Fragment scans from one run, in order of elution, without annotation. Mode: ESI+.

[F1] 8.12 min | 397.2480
1) 157.1154: 100
2) 395.2224: 93
3) 395.3898: 87
4) 379.3445: 77
5) 270.9809: 73
6) 135.0061: 71
7) 183.8109: 71
8) 229.0352: 61
9) 226.9530: 57
10) 355.3163: 52
11) 327.2219: 48
12) 183.9161: 45

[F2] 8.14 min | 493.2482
1) 324.6922: 100
2) 216.9302: 96
3) 474.2570: 78
4) 491.2514: 78
5) 353.2670: 76
6) 425.8652: 75
7) 489.8146: 73
8) 286.9457: 69
9) 313.9148: 69
10) 257.1418: 63
11) 491.1499: 63
12) 491.4410: 63
13) 471.0253: 61
14) 201.1494: 59
15) 452.2607: 53
16) 490.8060: 53
17) 490.9735: 47
18) 445.0027: 41

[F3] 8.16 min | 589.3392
1) 571.8101: 100
2) 449.3025: 98
3) 410.1245: 96
4) 522.0594: 96
5) 275.1992: 87
6) 316.0015: 87
7) 473.1649: 87
8) 587.4010: 87
9) 136.0806: 85
10) 175.1468: 85
11) 587.2350: 83
12) 582.0674: 80
13) 200.0443: 78
14) 534.4769: 78
15) 136.0087: 76
16) 236.9315: 76
17) 452.8696: 76
18) 475.9479: 74
19) 135.0034: 70
20) 184.8938: 70
21) 335.1736: 67
22) 270.9704: 65

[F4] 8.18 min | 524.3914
1) 507.4248: 100
2) 508.4388: 34
3) 483.3700: 27
4) 509.3648: 27
5) 205.1225: 27
6) 521.3830: 27
7) 522.6008: 27
8) 435.9353: 26
9) 507.4604: 26
10) 133.0912: 24
11) 133.9005: 24
12) 253.1396: 24
13) 522.3552: 23
14) 313.3170: 22
15) 463.4029: 22
16) 522.8601: 22
17) 109.1055: 21
18) 283.1751: 21
19) 397.2428: 20
20) 522.3051: 20
21) 184.0776: 19
22) 357.3341: 19

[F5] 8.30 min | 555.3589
1) 135.0037: 100
2) 553.2540: 65
3) 417.0050: 63
4) 147.9713: 51
5) 165.0041: 50
6) 315.0125: 50
7) 379.2320: 48
8) 488.9874: 48
9) 162.9071: 45
10) 110.0160: 44
11) 203.0194: 44
12) 348.9568: 43
13) 493.6939: 41
14) 521.3471: 40
15) 381.3003: 39
16) 491.2121: 30
17) 391.3049: 29
18) 493.4463: 28
19) 553.3664: 28
20) 497.8722: 26
21) 352.8971: 18
22) 553.6848: 17

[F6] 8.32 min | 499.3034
1) 497.3342: 100
2) 237.0607: 98
3) 475.4238: 98
4) 111.0851: 94
5) 419.3733: 94
6) 497.2817: 94
7) 436.0317: 92
8) 395.8566: 88
9) 479.3630: 88
10) 265.1651: 87
11) 294.9461: 83
12) 179.1091: 79
13) 196.1377: 77
14) 226.9439: 73
15) 433.3308: 73
16) 302.2150: 71
17) 285.1756: 67
18) 420.3805: 58
19) 242.1090: 56
20) 337.9818: 54
21) 228.9568: 52
22) 304.9054: 52

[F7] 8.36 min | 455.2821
1) 377.1072: 100
2) 453.2897: 93
3) 423.4868: 81
4) 452.3412: 72
5) 255.1386: 63
6) 428.6541: 58
7) 441.3791: 58
8) 304.9400: 56
9) 387.2762: 54
10) 394.2980: 54
11) 446.5153: 49
12) 387.0687: 46
13) 277.2072: 39
14) 364.3070: 35
15) 308.8864: 33
16) 377.2425: 30
17) 226.0513: 11
18) 263.1017: 11

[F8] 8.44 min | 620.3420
1) 617.4256: 100
2) 617.4477: 84
3) 617.7720: 80
4) 510.2967: 78
5) 135.0060: 77
6) 313.2243: 77
7) 616.9036: 70
8) 412.9349: 69
9) 227.1297: 64
10) 443.3882: 64
11) 295.3049: 63
12) 386.9083: 63
13) 567.3327: 63
14) 551.4018: 59
15) 577.2631: 58
16) 617.9253: 58
17) 190.9554: 56
18) 616.8672: 56
19) 618.4362: 56
20) 587.3423: 55
21) 221.1447: 52
22) 247.0071: 52

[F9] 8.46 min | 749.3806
1) 747.4966: 100
2) 586.3689: 46
3) 678.9291: 45
4) 746.9852: 43
5) 747.4622: 43
6) 226.9559: 42
7) 394.8557: 41
8) 313.3090: 40
9) 158.9641: 37
10) 745.4841: 37
11) 718.4542: 35
12) 457.8050: 33
13) 741.0799: 32
14) 444.4073: 30
15) 518.9871: 30
16) 610.6214: 30
17) 395.0772: 30
18) 709.4894: 30
19) 714.4167: 30
20) 394.3576: 29
21) 555.2686: 29
22) 567.3094: 29

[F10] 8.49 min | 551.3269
1) 549.3795: 100
2) 417.2448: 53
3) 543.3896: 50
4) 224.1408: 50
5) 188.1009: 47
6) 377.7029: 46
7) 243.1816: 43
8) 98.9825: 37
9) 240.0513: 36
10) 298.3358: 35
11) 321.9338: 35
12) 271.2365: 34
13) 481.3040: 34
14) 311.2905: 33
15) 345.0277: 33
16) 232.2659: 31
17) 249.1605: 31
18) 372.9072: 31
19) 548.3509: 31
20) 397.2279: 30
21) 125.1335: 27
22) 431.8038: 27

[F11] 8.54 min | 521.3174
1) 406.9478: 100
2) 270.9807: 94
3) 430.8777: 94
4) 156.0819: 91
5) 216.9743: 89
6) 173.0781: 83
7) 314.9912: 83
8) 518.8381: 83
9) 177.1120: 77
10) 123.0431: 72
11) 429.6931: 68
12) 387.0219: 66
13) 316.0056: 64
14) 519.3467: 64
15) 518.3206: 62
16) 379.1737: 57
17) 518.2255: 57
18) 298.3459: 55
19) 485.2778: 55
20) 475.1764: 45
21) 476.9001: 45
22) 518.5698: 45

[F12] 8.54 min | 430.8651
1) 226.9542: 100
2) 429.3129: 37
3) 178.9946: 33
4) 309.2818: 31
5) 397.2356: 28
6) 428.2299: 28
7) 428.4417: 28
8) 428.3058: 27
9) 135.0013: 26
10) 179.0452: 26
11) 375.1353: 26
12) 378.7089: 24
13) 158.9586: 23
14) 228.1836: 23
15) 362.9273: 21
16) 428.4771: 21
17) 429.1941: 20
18) 290.2656: 19
19) 365.2040: 17
20) 415.2431: 16
21) 429.2353: 7

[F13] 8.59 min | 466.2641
1) 463.3063: 100
2) 463.2703: 59
3) 419.2266: 58
4) 463.3737: 56
5) 207.0254: 55
6) 338.9666: 55
7) 378.9684: 53
8) 128.9552: 50
9) 217.0975: 50
10) 145.0017: 47
11) 227.2017: 47
12) 287.1583: 47
13) 451.8210: 47
14) 463.1810: 45
15) 401.9414: 44
16) 359.0317: 43
17) 464.2952: 43
18) 137.0087: 41
19) 431.2910: 41
20) 452.4007: 40
21) 463.7765: 40
22) 184.8942: 39

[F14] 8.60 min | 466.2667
1) 463.7698: 100
2) 464.2990: 81
3) 173.0833: 71
4) 463.3240: 70
5) 419.2550: 64
6) 464.2638: 64
7) 226.9558: 56
8) 428.0446: 54
9) 332.9447: 50
10) 327.8843: 48
11) 252.8743: 46
12) 328.9337: 46
13) 270.9709: 43
14) 463.3084: 42
15) 445.3766: 40
16) 452.9213: 40
17) 449.3878: 39
18) 463.2884: 38
19) 285.7942: 36
20) 400.3073: 32
21) 290.3130: 27
22) 413.7967: 27

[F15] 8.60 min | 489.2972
1) 233.1161: 100
2) 135.0060: 53
3) 288.9483: 53
4) 212.1416: 50
5) 489.2952: 50
6) 331.2113: 47
7) 317.8975: 43
8) 230.7337: 38
9) 421.0865: 37
10) 487.3054: 37
11) 333.9585: 36
12) 218.9204: 35
13) 361.1009: 35
14) 487.0002: 35
15) 487.3762: 35
16) 282.8749: 34
17) 308.9599: 34
18) 448.2621: 34
19) 450.3290: 33
20) 487.3634: 33
21) 420.1927: 32
22) 158.9640: 31

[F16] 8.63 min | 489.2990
1) 486.7940: 100
2) 233.1151: 89
3) 469.9207: 84
4) 306.2691: 82
5) 150.9807: 81
6) 111.0117: 79
7) 305.8966: 76
8) 422.2921: 74
9) 177.1147: 68
10) 197.8443: 68
11) 226.9566: 66
12) 286.9493: 66
13) 487.3282: 63
14) 199.0889: 60
15) 220.1959: 60
16) 268.9635: 58
17) 316.0164: 56
18) 486.3770: 55
19) 445.2466: 53
20) 357.0550: 52
21) 447.3233: 50
22) 486.3463: 50

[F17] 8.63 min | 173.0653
1) 117.7746: 100
2) 158.0946: 83
3) 140.7372: 67
4) 145.2126: 10

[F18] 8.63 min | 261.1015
1) 259.0815: 100
2) 175.0419: 82
3) 187.0571: 70
4) 243.0823: 70
5) 258.7176: 64
6) 142.0362: 36
7) 144.1117: 30
8) 143.0983: 20
9) 244.9380: 12

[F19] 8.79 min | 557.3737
1) 554.3731: 100
2) 270.9775: 63
3) 381.3118: 48
4) 416.0992: 48
5) 513.9354: 48
6) 540.4246: 45
7) 513.4303: 44
8) 493.0926: 42
9) 353.8972: 40
10) 216.0871: 39
11) 419.9929: 39
12) 553.8484: 39
13) 421.8423: 37
14) 123.0431: 36
15) 554.2747: 36
16) 537.4172: 34
17) 554.8734: 34
18) 555.3736: 34
19) 363.0548: 33
20) 369.4297: 33
21) 415.9733: 32
22) 468.0202: 32

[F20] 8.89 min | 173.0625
1) 117.9972: 100
2) 92.9041: 97
3) 171.0605: 79
4) 161.1139: 55

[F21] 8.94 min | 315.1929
1) 313.2183: 100
2) 161.8092: 83
3) 281.8685: 77
4) 274.2961: 70
5) 135.0060: 62
6) 270.2835: 59
7) 286.9763: 55
8) 101.9603: 54
9) 313.3230: 49
10) 313.1398: 46
11) 225.8779: 39
12) 245.1778: 30
13) 312.2355: 30
14) 286.1509: 29
15) 191.8529: 25
16) 157.8595: 9

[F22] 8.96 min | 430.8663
1) 226.9529: 100
2) 158.9649: 54
3) 362.9251: 46
4) 329.1722: 40
5) 429.3171: 38
6) 292.9640: 37
7) 429.1962: 37
8) 294.9409: 32
9) 227.9567: 30
10) 428.3950: 28
11) 311.2924: 27
12) 409.9564: 26
13) 428.3137: 26
14) 361.1012: 24
15) 317.0113: 23
16) 90.9771: 22
17) 428.3621: 22
18) 238.9120: 21
19) 428.2426: 21
20) 148.0367: 20
21) 362.0775: 20
22) 429.2398: 20

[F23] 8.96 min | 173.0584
1) 156.0696: 100
2) 107.9694: 96
3) 102.8544: 87
4) 158.0997: 87
5) 138.9817: 83
6) 116.9770: 61
7) 157.0730: 37

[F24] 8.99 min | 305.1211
1) 303.1602: 100
2) 220.1428: 96
3) 290.0420: 74
4) 303.1323: 65
5) 223.9948: 59
6) 303.0909: 57
7) 287.2697: 25
8) 148.8561: 12

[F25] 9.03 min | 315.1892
1) 313.2152: 100
2) 161.1039: 56
3) 236.2894: 56
4) 249.9936: 56
5) 313.3710: 56
6) 190.0245: 52
7) 301.9005: 52
8) 184.8943: 49
9) 299.2233: 49
10) 284.7492: 28

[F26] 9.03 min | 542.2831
1) 135.0038: 100
2) 270.9798: 91
3) 404.9095: 87
4) 406.9568: 87
5) 539.3245: 82
6) 519.6040: 68
7) 116.0491: 59
8) 540.3207: 58
9) 539.4170: 56
10) 227.2259: 54
11) 242.9831: 51
12) 458.9615: 51
13) 474.9394: 51
14) 269.9926: 47
15) 148.9582: 46
16) 410.0289: 45
17) 472.9282: 42
18) 507.2854: 42
19) 336.9329: 41
20) 338.9705: 41
21) 475.9075: 41
22) 111.0831: 40

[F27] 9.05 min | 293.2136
1) 160.1353: 100
2) 273.2151: 35
3) 161.1420: 24
4) 158.9703: 22
5) 162.1462: 17
6) 226.9544: 15
7) 113.0802: 14
8) 132.0721: 13
9) 146.0702: 13
10) 291.2739: 12
11) 158.1299: 12
12) 140.1078: 11
13) 141.1130: 11
14) 158.0248: 11
15) 291.1556: 11
16) 246.1232: 9

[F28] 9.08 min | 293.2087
1) 160.1345: 100
2) 273.2158: 24
3) 291.1413: 23
4) 158.9630: 20
5) 161.1386: 20
6) 111.9762: 14
7) 226.9771: 14
8) 193.1175: 13
9) 142.1236: 12
10) 112.9533: 11
11) 178.8138: 11
12) 170.8654: 11
13) 150.0165: 11
14) 159.8108: 11
15) 96.0802: 10
16) 161.1595: 10
17) 282.9991: 10
18) 202.9543: 9
19) 144.0473: 8
20) 140.1077: 8
21) 235.9409: 7
22) 79.9831: 6

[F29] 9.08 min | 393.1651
1) 391.1845: 100
2) 259.0251: 82
3) 391.2973: 77
4) 154.0107: 73
5) 391.2225: 68
6) 265.9667: 67
7) 297.2611: 62
8) 377.3822: 62
9) 346.9378: 57
10) 126.9677: 53
11) 241.7719: 53
12) 256.9636: 52
13) 327.2472: 48
14) 355.2376: 48
15) 227.0101: 47
16) 362.2026: 47
17) 324.8649: 32
18) 254.2371: 22
19) 363.7039: 20
20) 320.0195: 10

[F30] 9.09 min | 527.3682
1) 525.2860: 100
2) 458.9344: 30
3) 255.2439: 24
4) 490.6835: 24
5) 226.9532: 23
6) 417.4932: 21
7) 287.9719: 21
8) 390.0584: 21
9) 158.9692: 20
10) 264.9354: 20
11) 395.3544: 19
12) 460.8633: 19
13) 393.2049: 17
14) 327.0745: 17
15) 395.1092: 16
16) 524.3690: 16
17) 192.9379: 16
18) 268.2332: 16
19) 275.1804: 16
20) 509.4078: 16
21) 525.4086: 16
22) 217.0537: 15

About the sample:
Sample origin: Homo sapiens
MS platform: maXis
Clinical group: healthy
Material: skin swab
Extract: ethanol-water (1:1)
Method: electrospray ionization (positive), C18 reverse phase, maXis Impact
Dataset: 3D molecular analysis of skin surface -man -Woman. MS/MS Data
MassIVE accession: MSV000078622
